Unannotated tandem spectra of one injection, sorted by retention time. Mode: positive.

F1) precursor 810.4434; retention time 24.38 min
[174.176,89], [184.111,228], [208.131,294], [295.316,79], [379.310,85], [412.216,97], [486.147,89], [492.071,88], [573.262,82], [595.548,111], [603.715,236], [610.594,76], [625.646,181], [627.628,138], [634.839,80], [656.460,119], [659.555,173], [660.480,163], [669.632,126], [670.661,184], [692.275,142], [707.591,98], [711.465,102], [712.715,165], [723.624,285], [750.501,351], [751.702,620], [752.677,83], [762.353,130], [766.600,101], [772.935,87], [774.669,225], [775.619,172], [792.613,357], [793.735,1000], [796.000,178]

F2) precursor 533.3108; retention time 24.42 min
[182.189,15], [265.061,38], [291.340,16], [295.254,11], [309.366,18], [363.282,12], [377.318,175], [378.356,105], [379.412,20], [387.421,12], [391.391,73], [392.458,146], [403.427,30], [419.340,177], [420.354,1000], [421.375,281], [445.312,21], [449.318,15], [459.431,33], [460.367,14], [461.471,13], [472.308,12], [473.454,28], [475.487,44], [476.402,15], [477.378,33], [487.384,26], [491.407,18], [496.775,17], [501.445,13], [514.530,70], [515.472,343], [516.532,49], [517.467,42], [518.495,12], [525.057,26]

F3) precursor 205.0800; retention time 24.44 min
[103.984,16], [107.111,32], [109.149,151], [120.090,13], [121.137,27], [123.074,63], [133.981,43], [135.123,1000], [135.825,11], [144.106,17], [145.115,63], [147.100,24], [149.115,623], [149.877,34], [159.125,24], [164.203,52], [177.072,148], [187.231,430], [188.195,214], [190.145,24]

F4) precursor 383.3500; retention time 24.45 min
[111.141,21], [135.062,98], [138.098,93], [139.074,23], [149.082,45], [151.025,20], [163.064,91], [169.091,25], [177.098,21], [183.138,219], [185.211,23], [197.077,23], [205.121,45], [217.174,20], [219.215,82], [235.233,26], [243.087,68], [254.274,36], [255.243,41], [256.261,40], [257.197,43], [261.201,1000], [271.246,30], [281.262,19], [309.298,27], [323.377,56], [324.337,46], [325.247,40], [327.292,101], [341.393,49], [347.282,45], [355.362,29], [364.332,30], [365.306,427], [366.395,359], [368.372,63]

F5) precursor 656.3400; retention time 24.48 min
[102.966,268], [134.168,244], [140.143,364], [141.143,286], [185.070,252], [196.196,266], [222.815,251], [377.266,480], [391.192,294], [472.388,303], [515.368,760], [525.167,539], [543.443,1000], [544.444,343], [634.242,281]

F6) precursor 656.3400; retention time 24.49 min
[390.427,24], [476.573,12], [486.516,18], [487.521,36], [501.551,13], [502.544,46], [515.578,14], [516.605,23], [542.654,47], [543.557,190], [544.614,68], [582.916,10], [583.720,29], [598.070,10], [598.758,35], [599.635,17], [600.383,21], [610.641,21], [611.553,61], [638.552,159], [639.445,1000], [640.588,35]

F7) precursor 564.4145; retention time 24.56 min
[424.406,26], [462.378,17], [480.438,1000], [481.439,29], [508.430,411], [509.354,16], [546.516,38], [547.550,13]

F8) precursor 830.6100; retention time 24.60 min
[309.266,231], [310.283,240], [311.271,126], [353.326,17], [354.294,20], [355.400,13], [441.431,12], [442.395,20], [443.357,13], [725.672,10], [769.691,19], [813.637,1000], [814.366,42]

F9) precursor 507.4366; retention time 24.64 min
[283.187,236], [395.312,499], [447.286,9], [448.290,8], [507.437,1000]

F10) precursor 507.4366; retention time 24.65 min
[283.225,300], [283.847,20], [395.377,1000], [396.168,58], [447.452,34], [448.390,15], [489.497,65], [490.438,16]

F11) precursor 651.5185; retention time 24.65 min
[124.999,11], [184.073,901], [185.076,140], [253.060,21], [283.262,11], [311.294,22], [449.155,15], [480.356,109], [508.351,36], [564.414,1000], [651.526,75]

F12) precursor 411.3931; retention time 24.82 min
[99.062,70], [155.179,27], [163.085,31], [167.164,23], [205.112,26], [217.083,72], [221.155,28], [225.175,36], [256.138,27], [267.199,49], [268.337,32], [269.239,24], [271.253,36], [273.215,23], [285.279,29], [293.256,27], [299.216,35], [309.264,57], [323.375,23], [327.272,26], [337.195,58], [338.233,33], [349.828,38], [351.351,83], [353.317,51], [354.190,36], [355.289,316], [365.379,73], [367.444,34], [369.420,65], [375.418,65], [379.296,32], [383.383,40], [392.353,121], [393.345,1000], [394.338,157]

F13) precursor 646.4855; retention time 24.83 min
[380.302,14], [422.391,69], [429.455,21], [475.499,104], [487.413,19], [492.459,79], [517.503,12], [518.580,17], [534.423,1000], [535.228,49], [541.537,121], [574.547,36], [599.591,203], [628.518,15], [631.581,208]

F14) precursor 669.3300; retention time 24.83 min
[147.116,14], [175.015,17], [181.025,292], [189.031,49], [227.046,48], [231.077,16], [239.046,16], [241.061,23], [245.093,95], [257.057,22], [283.109,148], [295.108,15], [297.124,21], [313.119,383], [327.134,14], [339.171,27], [353.186,30], [369.181,1000], [383.198,29], [501.142,48], [557.205,486], [613.267,589], [669.330,192]

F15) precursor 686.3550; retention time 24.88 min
[171.121,50], [199.206,74], [227.244,154], [255.264,105], [341.028,68], [343.115,46], [355.078,67], [356.136,32], [357.127,67], [429.120,240], [430.142,166], [431.138,545], [546.534,367], [547.427,33], [565.668,49], [566.588,35], [571.548,96], [573.506,75], [574.559,83], [601.308,37], [623.660,38], [625.486,46], [626.630,36], [627.529,115], [628.557,109], [643.179,32], [646.541,55], [651.586,43], [654.609,33], [655.813,30], [667.719,70], [668.703,418], [669.491,1000], [670.170,87], [677.980,243], [678.625,41]

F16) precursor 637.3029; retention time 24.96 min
[147.117,15], [239.046,13], [295.108,12], [337.023,64], [393.085,149], [469.116,41], [525.179,385], [581.241,1000], [637.303,144]

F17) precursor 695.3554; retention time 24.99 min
[309.279,173], [311.355,486], [439.338,127], [510.777,136], [545.823,79], [549.580,91], [551.556,83], [553.389,88], [563.594,127], [571.421,220], [575.811,132], [580.747,140], [583.453,168], [593.568,105], [594.592,272], [595.607,142], [596.678,96], [597.598,318], [607.456,117], [608.617,108], [618.476,113], [619.536,134], [620.704,86], [622.723,86], [634.443,262], [635.486,568], [637.568,133], [639.546,304], [652.470,123], [659.627,155], [663.652,150], [665.565,125], [676.759,423], [677.654,1000], [678.508,556], [687.064,771]

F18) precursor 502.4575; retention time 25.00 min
[140.103,60], [251.221,40], [277.206,18], [359.247,10], [363.343,419], [364.108,14], [389.342,82], [390.377,1000], [391.343,30], [442.410,11], [444.452,18], [445.453,12], [483.495,13], [484.459,94], [485.395,122]

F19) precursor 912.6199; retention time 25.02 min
[217.774,12], [227.214,480], [269.269,15], [271.171,23], [309.292,337], [310.247,23], [340.054,77], [381.383,13], [431.465,15], [470.369,12], [475.488,12], [485.483,17], [487.482,15], [520.336,20], [538.214,774], [539.229,124], [546.546,19], [556.284,77], [557.486,13], [569.365,12], [652.763,20], [800.907,27], [807.748,17], [825.978,21], [827.469,21], [828.429,19], [838.762,12], [851.867,22], [853.838,13], [854.728,14], [862.719,13], [871.761,35], [880.618,13], [894.021,24], [895.637,1000], [896.380,51]

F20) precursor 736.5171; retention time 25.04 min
[309.323,267], [309.963,16], [719.043,101], [719.646,1000], [720.260,36]

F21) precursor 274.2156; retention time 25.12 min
[109.149,24], [139.099,16], [148.095,20], [149.164,44], [160.107,16], [172.178,59], [173.077,29], [174.172,41], [175.199,32], [189.147,48], [190.140,60], [192.169,16], [197.232,13], [199.239,28], [202.226,42], [211.243,38], [213.169,19], [214.160,36], [215.185,60], [224.845,42], [226.224,10], [228.269,27], [238.874,172], [246.201,39], [255.065,49], [256.262,518], [257.171,1000]

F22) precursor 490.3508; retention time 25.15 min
[308.211,21], [336.325,22], [347.203,207], [378.399,52], [399.294,12], [406.378,11], [417.406,55], [418.320,10], [432.402,17], [433.378,19], [434.264,51], [454.451,12], [472.449,181], [473.378,1000], [481.424,11]

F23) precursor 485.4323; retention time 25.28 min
[229.175,38], [255.132,34], [259.085,43], [261.279,31], [335.394,31], [344.386,42], [345.320,30], [357.260,37], [359.257,40], [363.307,56], [373.322,45], [383.371,73], [387.368,37], [401.356,68], [403.364,36], [409.391,37], [411.372,39], [423.112,30], [425.388,152], [426.362,46], [427.401,150], [429.157,258], [439.488,44], [441.445,30], [443.309,189], [449.483,122], [450.532,46], [453.393,53], [454.506,42], [455.476,45], [457.531,43], [466.501,137], [467.412,1000], [468.367,206], [477.000,53], [485.431,313]

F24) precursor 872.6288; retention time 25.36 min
[215.181,39], [227.206,1000], [228.105,26], [271.327,33], [303.340,30], [309.319,129], [347.306,15], [353.257,13], [359.429,61], [403.361,14], [441.437,13], [447.317,10], [590.443,12], [629.619,11], [687.743,683], [688.417,18], [689.302,13], [752.707,15], [759.962,11], [760.909,16], [785.690,13], [787.830,14], [811.773,19], [812.688,13], [842.207,12], [854.390,37], [855.709,391]

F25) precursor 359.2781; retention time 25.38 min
[123.153,40], [128.080,39], [135.110,122], [137.132,79], [149.170,98], [158.156,167], [159.108,63], [175.183,36], [177.119,135], [179.206,37], [191.228,157], [201.232,63], [205.232,85], [217.251,67], [219.227,126], [229.194,86], [233.233,303], [235.240,35], [245.266,48], [247.214,214], [249.285,51], [257.287,49], [271.261,35], [275.256,94], [285.313,58], [287.325,52], [289.363,104], [301.335,134], [302.330,50], [303.317,191], [313.330,132], [317.325,72], [324.381,58], [331.368,60], [341.407,1000], [342.335,90]

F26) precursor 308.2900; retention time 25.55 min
[98.114,32], [111.078,132], [124.057,48], [125.119,87], [133.117,31], [136.139,31], [147.123,56], [149.119,57], [150.078,49], [151.178,63], [152.065,160], [161.212,65], [164.113,138], [166.077,142], [175.198,46], [177.141,34], [178.184,182], [180.173,184], [182.079,123], [192.107,246], [194.157,194], [196.162,52], [206.184,223], [208.143,162], [217.100,42], [220.174,309], [222.193,33], [224.256,70], [236.240,54], [238.285,35], [248.248,64], [251.178,127], [252.262,60], [289.218,76], [290.277,1000], [291.294,50]

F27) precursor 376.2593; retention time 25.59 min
[83.109,117], [95.114,97], [109.089,80], [113.036,205], [127.041,116], [131.019,542], [137.129,56], [145.057,131], [149.082,85], [163.082,50], [191.233,87], [205.132,43], [207.020,49], [209.161,53], [218.181,42], [230.864,46], [235.278,44], [236.244,96], [250.249,68], [253.239,49], [254.201,80], [291.030,58], [293.253,466], [302.280,239], [306.177,55], [316.317,48], [319.265,50], [320.293,96], [330.312,51], [331.391,58], [334.361,72], [340.290,64], [344.322,43], [357.385,301], [358.325,1000], [359.273,158]

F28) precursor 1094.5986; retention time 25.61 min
[325.352,17], [341.284,126], [377.395,11], [493.353,443], [494.443,38], [569.302,26], [609.394,16], [625.550,518], [666.562,11], [715.494,13], [736.442,10], [777.548,1000], [819.617,10], [853.759,19], [867.104,10], [882.750,12], [906.065,13], [909.673,536], [910.288,21], [934.951,20], [968.728,13], [1007.736,11], [1009.779,44], [1022.856,13], [1032.667,21], [1034.166,14], [1035.046,30], [1052.124,11], [1064.297,15], [1076.150,12], [1077.198,56]

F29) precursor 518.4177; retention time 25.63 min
[138.133,82], [149.072,165], [159.126,66], [209.163,49], [220.166,17], [283.199,30], [309.312,30], [321.323,316], [322.110,16], [332.385,29], [347.346,49], [375.317,43], [387.365,26], [402.378,17], [403.394,17], [406.347,1000], [407.354,31], [430.463,18], [433.439,18], [441.331,130], [442.469,21], [444.399,336], [457.807,31], [458.476,122], [459.471,46], [460.466,81], [461.351,39], [462.260,52], [482.504,41], [483.440,67], [486.445,21], [490.576,31], [500.464,395], [501.422,353], [509.465,22], [510.085,29]

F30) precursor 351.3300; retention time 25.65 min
[95.067,39], [97.097,22], [109.094,107], [123.153,115], [137.099,53], [149.148,27], [151.144,105], [165.107,71], [167.105,25], [177.194,25], [179.138,27], [189.165,31], [191.195,76], [193.231,36], [197.126,21], [205.154,36], [207.171,75], [211.232,23], [221.214,25], [225.165,44], [229.238,34], [239.200,232], [249.292,31], [267.257,46], [275.321,39], [277.232,32], [281.298,28], [293.287,760], [293.993,24], [295.246,70], [305.341,54], [307.371,26], [309.318,118], [315.303,141], [333.332,1000], [334.261,37]

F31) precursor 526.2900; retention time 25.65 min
[104.107,15], [124.937,33], [141.069,14], [167.979,321], [184.073,36], [185.990,49], [227.046,14], [239.046,48], [240.049,34], [337.022,12], [413.053,10], [414.056,18], [465.234,1000], [469.116,42], [470.119,116], [483.244,56], [526.286,209]

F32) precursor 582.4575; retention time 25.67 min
[133.085,49], [283.262,1000], [337.023,27], [338.026,18], [393.085,36], [394.088,34], [469.115,10], [470.121,20], [525.179,28], [526.182,118]

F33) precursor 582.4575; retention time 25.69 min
[283.305,280], [521.501,12], [523.512,13], [525.177,124], [526.284,358], [527.133,41], [563.498,14], [564.645,87], [565.508,1000], [566.110,52]

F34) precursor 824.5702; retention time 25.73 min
[171.132,186], [199.174,47], [227.220,1000], [303.182,11], [309.306,46], [431.413,25], [469.494,10], [475.430,18], [487.438,32], [531.434,15], [681.616,16], [765.657,13], [806.792,64], [807.732,450]

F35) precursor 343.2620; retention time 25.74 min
[149.080,17], [188.239,15], [189.088,104], [201.150,11], [215.135,13], [217.130,1000], [221.182,11], [231.144,19], [240.252,14], [243.143,16], [257.265,11], [259.266,18], [269.235,19], [282.345,42], [285.233,30], [287.163,436], [301.243,12], [313.376,40], [324.387,31], [325.327,257], [326.327,43], [326.977,10]

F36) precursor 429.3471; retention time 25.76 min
[149.196,14], [163.171,21], [173.034,20], [191.238,20], [203.226,19], [209.102,16], [215.218,17], [217.230,23], [219.154,119], [229.205,16], [233.152,16], [261.242,37], [303.356,16], [313.322,15], [317.259,20], [318.984,69], [327.232,1000], [328.207,22], [341.068,228], [355.399,43], [356.416,35], [359.293,22], [369.427,96], [370.407,43], [371.287,72], [373.391,320], [383.452,32], [384.944,18], [386.055,14], [387.379,209], [393.296,55], [399.438,36], [401.468,35], [411.402,361], [412.397,704], [413.192,19]

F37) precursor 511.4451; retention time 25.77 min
[205.208,23], [239.129,24], [256.303,92], [269.308,33], [283.313,40], [292.195,22], [307.267,27], [309.155,87], [355.241,22], [367.285,26], [371.298,50], [395.253,22], [407.454,26], [409.394,31], [411.368,23], [423.402,34], [427.387,36], [433.440,24], [435.522,37], [437.314,66], [439.491,22], [451.308,192], [452.513,22], [453.408,232], [454.680,44], [455.305,333], [456.272,65], [464.511,23], [465.366,77], [466.420,23], [475.439,118], [476.485,40], [481.557,39], [493.417,1000], [494.418,259], [503.017,30]

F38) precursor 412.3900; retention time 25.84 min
[128.130,31], [155.964,42], [184.173,34], [217.038,52], [217.983,51], [224.143,31], [252.135,37], [284.250,27], [296.362,40], [299.202,22], [300.324,71], [312.388,28], [315.367,27], [337.351,56], [338.344,33], [339.415,32], [340.420,25], [341.293,35], [349.331,36], [351.353,55], [352.429,115], [354.422,121], [355.289,44], [356.344,291], [365.256,45], [367.452,76], [370.435,43], [371.301,139], [375.384,28], [376.393,59], [377.315,75], [378.376,63], [382.471,31], [393.374,205], [394.371,1000], [395.297,368]

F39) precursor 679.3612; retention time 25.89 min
[184.005,1000], [184.981,81], [219.161,11], [309.314,20], [316.288,12], [335.396,15], [421.417,10], [422.193,19], [423.057,12], [443.485,15], [491.487,40], [497.761,12], [505.483,32], [518.707,12], [533.462,11], [535.401,12], [558.831,17], [559.577,14], [566.412,19], [567.570,71], [574.550,15], [581.507,21], [604.533,13], [605.702,17], [607.595,17], [619.698,23], [621.522,102], [622.515,25], [623.516,27], [632.713,34], [644.593,13], [647.620,43], [660.560,31], [661.613,146], [662.605,63], [670.036,13]

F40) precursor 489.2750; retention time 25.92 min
[359.188,69], [415.282,137], [417.315,12], [433.254,1000], [433.986,40], [471.395,269]

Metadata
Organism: Homo sapiens
MS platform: LTQ Orbitrap Velos
Study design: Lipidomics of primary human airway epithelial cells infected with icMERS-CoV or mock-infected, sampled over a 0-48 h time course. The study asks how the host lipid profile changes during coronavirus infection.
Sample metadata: treatment: mock infection; time: 36 h; material: primary human airway epithelial cells; method: lipidomics LC-MS/MS positive mode, HSS T3 column, LTQ Orbitrap Velos
Title: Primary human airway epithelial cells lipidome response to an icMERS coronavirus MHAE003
